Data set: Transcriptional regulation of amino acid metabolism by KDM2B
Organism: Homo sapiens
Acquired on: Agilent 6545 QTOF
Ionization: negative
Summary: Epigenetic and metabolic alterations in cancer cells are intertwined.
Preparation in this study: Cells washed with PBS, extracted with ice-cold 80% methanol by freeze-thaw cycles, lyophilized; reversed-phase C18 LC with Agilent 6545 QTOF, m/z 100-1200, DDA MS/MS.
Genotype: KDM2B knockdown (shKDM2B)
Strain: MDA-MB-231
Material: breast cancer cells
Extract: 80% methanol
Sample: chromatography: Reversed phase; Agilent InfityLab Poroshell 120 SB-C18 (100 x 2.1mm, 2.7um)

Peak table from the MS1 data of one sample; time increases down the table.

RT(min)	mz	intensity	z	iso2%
16.19	379.2165	7.6e4	1	-
16.19	371.2437	7.2e4	1	-
16.19	229.1809	5.7e4	-	-
16.19	146.0304	4.3e4	-	-
16.19	365.0244	4.2e4	-	-
16.19	451.0024	3.5e4	-	-
16.21	415.3190	3.5e5	1	-
16.21	291.1602	8.5e4	-	-
16.22	287.2233	1.3e5	-	-
16.24	427.0986	1.6e5	1	-
16.25	313.2387	8.1e4	1	-
16.25	473.1043	5.0e4	-	-
16.29	251.9690	4.0e4	-	-
16.31	451.0385	4.1e4	-	-
16.31	277.1921	3.7e4	-	-
16.32	269.2126	1.7e5	1	-
16.32	397.1387	9.0e4	1	-
16.32	517.1288	4.8e4	1	-
16.32	365.1410	3.5e4	-	-
16.34	512.2997	1.1e5	1	-
16.36	160.9753	4.4e4	-	-
16.37	247.0281	2.3e5	-	-
16.37	417.0002	4.4e4	-	-
16.37	137.0232	3.5e4	-	-
16.41	311.1687	5.7e4	-	-
16.41	501.0368	4.3e4	-	-
16.42	345.0616	5.3e4	-	-
16.43	247.0585	2.2e5	-	-
16.44	271.2277	2.0e5	1	-
16.45	206.0165	1.1e5	-	-
16.46	201.0219	5.0e4	-	-
16.47	391.2525	3.9e4	-	-
16.48	311.2233	1.3e5	1	-
16.48	374.9899	3.5e4	-	-
16.49	288.0770	5.9e4	-	-
16.49	451.0026	4.4e4	-	-
16.49	397.0302	3.4e4	-	-
16.50	269.2126	2.9e5	1	-
16.50	315.2177	6.1e4	-	-
16.51	483.1088	6.7e4	1	-
16.52	255.1966	7.7e4	-	-
16.52	129.0546	6.2e4	-	-
16.52	299.2227	1.9e5	1	-
16.52	283.2277	4.4e4	-	-
16.54	416.3386	3.7e4	-	-
16.55	279.1635	7.8e4	-	-
16.56	437.2919	7.0e4	1	-
16.56	288.0347	5.7e4	-	-
16.56	206.0499	1.0e5	-	-
16.58	512.2997	1.3e5	1	-
16.58	329.1699	3.8e4	-	-
16.59	271.2280	2.3e5	1	-
16.60	247.0585	2.3e5	-	-
16.60	333.0807	9.4e4	-	-
16.61	503.1311	4.8e4	1	-
16.61	146.0111	4.1e4	-	-
16.63	207.0460	1.1e5	-	-
16.63	363.0722	3.8e4	-	-
16.63	403.0212	3.6e4	-	-
16.64	191.9316	3.6e4	-	-
16.64	417.0177	3.4e4	-	-
16.65	588.2974	9.1e4	1	-
16.65	137.0232	3.5e4	-	-
16.66	538.3158	9.6e4	1	-
16.67	293.6453	4.0e4	-	-
16.68	371.2438	4.2e4	-	-
16.69	257.1760	6.9e4	-	-
16.72	284.2231	3.7e4	-	-
16.74	269.2127	3.3e5	1	-
16.74	243.1964	1.5e5	1	-
16.75	136.9902	1.0e5	-	-
16.77	271.2277	2.5e5	1	-
16.78	315.2536	2.0e5	1	-
16.78	163.0387	8.2e4	-	-
16.78	321.1745	7.6e4	-	-
16.79	206.0165	1.0e5	-	-
16.79	285.2437	5.6e4	-	-
16.79	451.0027	3.9e4	-	-
16.79	287.2233	3.6e4	-	-
16.82	291.0074	1.4e5	-	-
16.85	136.9085	4.1e4	-	-
16.86	416.3387	6.1e4	-	-
16.87	160.9754	5.3e4	-	-
16.88	117.0179	1.9e5	-	-
16.88	288.0346	4.9e4	-	-
16.88	238.9947	4.4e4	-	-
16.88	363.0724	3.6e4	-	-
16.89	201.0220	4.8e4	-	-
16.91	538.3158	1.0e5	1	-
16.93	451.0025	4.2e4	-	-
16.93	501.0367	3.9e4	-	-
16.95	343.2492	3.9e4	-	-
16.96	379.1568	7.6e4	-	-
16.96	129.0546	5.0e4	-	-
16.96	423.3268	3.8e4	-	-
16.97	500.2782	3.5e5	1	5
16.97	297.2432	3.3e5	1	-
16.97	321.2103	3.5e4	-	-
16.97	283.0216	3.5e4	-	-
16.98	313.2382	2.3e5	-	-
17.00	137.0232	3.4e4	-	-
17.01	397.2271	2.7e5	1	-
17.01	291.0659	1.8e5	-	-
17.01	588.3308	1.7e5	1	-
17.01	564.3313	8.1e4	1	-
17.01	146.0110	4.1e4	-	-
17.01	363.0725	3.9e4	-	-
17.01	397.0300	3.5e4	-	-
17.02	163.0388	8.0e4	-	-
17.02	529.0312	3.5e4	-	-
17.03	337.1999	3.6e4	-	-
17.04	451.0381	4.4e4	-	-
17.08	526.3152	3.7e4	-	-
17.09	128.9956	5.1e4	-	-
17.09	283.0007	4.0e4	-	-
17.09	427.0207	3.6e4	-	-
17.10	619.2894	1.2e5	1	-
17.10	537.3858	5.2e4	-	-
17.10	363.0282	3.8e4	-	-
17.12	329.2338	3.8e4	-	-
17.13	315.2536	1.2e5	1	-
17.13	441.2523	1.1e5	1	-
17.13	500.2780	4.8e4	1	-
17.13	129.0546	4.6e4	-	-
17.16	421.2273	1.2e5	1	-
17.16	206.0494	9.8e4	-	-
17.17	443.3498	1.3e5	1	-
17.17	283.0005	3.7e4	-	-
17.18	588.3312	4.8e4	-	-
17.19	465.2893	2.1e5	1	-
17.19	163.0047	6.7e4	-	-
17.22	257.2122	1.9e5	1	-
17.22	485.2791	4.8e4	1	-
17.22	136.9085	3.8e4	-	-
17.22	564.3312	3.6e4	1	-
17.22	285.2437	3.6e4	-	-
17.23	431.3194	8.5e4	-	-
17.23	292.0493	3.5e4	-	-
17.24	201.0220	4.0e4	-	-
17.24	413.0249	4.0e4	-	-
17.24	445.0317	3.9e4	-	-
17.25	323.1903	1.2e5	1	-
17.26	467.3046	1.1e5	1	-
17.26	417.0001	3.9e4	-	-
17.27	265.1481	5.3e4	-	-
17.30	397.0302	3.7e4	-	-
17.31	540.3325	3.0e5	1	7
17.31	423.2789	3.9e4	-	-
17.31	377.2733	3.5e4	-	-
17.34	619.2896	5.9e4	-	-
17.35	383.3174	3.6e4	-	-
17.36	111.0187	4.0e4	-	-
17.37	317.2339	8.1e4	-	-
17.37	339.2152	6.6e4	-	-
17.39	327.2539	1.0e5	1	-
17.40	160.9754	3.6e4	-	-
17.45	297.2434	1.8e5	1	-
17.45	307.1949	3.7e4	-	-
17.45	343.2492	3.6e4	-	-
17.46	452.2793	9.0e4	1	-
17.46	303.0558	5.8e4	-	-
17.46	161.0232	4.7e4	-	-
17.46	321.2200	4.2e4	-	-
17.47	522.2842	1.8e5	1	-
17.47	478.2944	1.0e5	1	-
17.47	283.2278	9.4e4	1	-
17.48	335.1898	5.8e4	-	-
17.48	201.0220	4.0e4	-	-
17.49	299.2595	1.6e5	1	-
17.49	451.3070	6.0e4	-	-
17.50	313.2384	5.3e4	-	-
17.50	265.1481	5.3e4	-	-
17.53	367.2163	8.1e4	1	-
17.53	530.3031	4.4e4	-	-
17.53	111.0186	4.2e4	-	-
17.53	374.9900	3.7e4	-	-
17.54	608.3189	4.6e4	-	-
17.54	361.0116	4.2e4	-	-
17.55	395.0138	3.5e4	-	-
17.56	451.2731	4.8e4	-	-
17.57	137.0050	4.1e4	-	-
17.58	180.8988	8.4e4	-	-
17.59	517.0118	3.9e4	-	-
17.61	331.0223	4.2e4	-	-
17.62	528.3108	7.7e4	-	-
17.62	312.2546	6.6e4	-	-
17.63	285.2071	1.3e5	1	-
17.63	393.1718	8.4e4	-	-
17.63	433.3338	4.5e4	1	-
17.63	437.2923	3.6e4	-	-
17.64	419.0325	6.0e4	-	-
17.64	579.3920	4.7e4	-	-
17.64	451.0029	4.5e4	-	-
17.64	299.2595	2.1e5	1	-
17.64	136.9085	3.8e4	-	-
17.66	297.2431	2.6e5	1	-
17.66	343.2491	5.1e4	-	-
17.66	551.4054	3.8e4	-	-
17.66	449.0241	3.7e4	-	-
17.67	478.2938	1.5e5	1	-
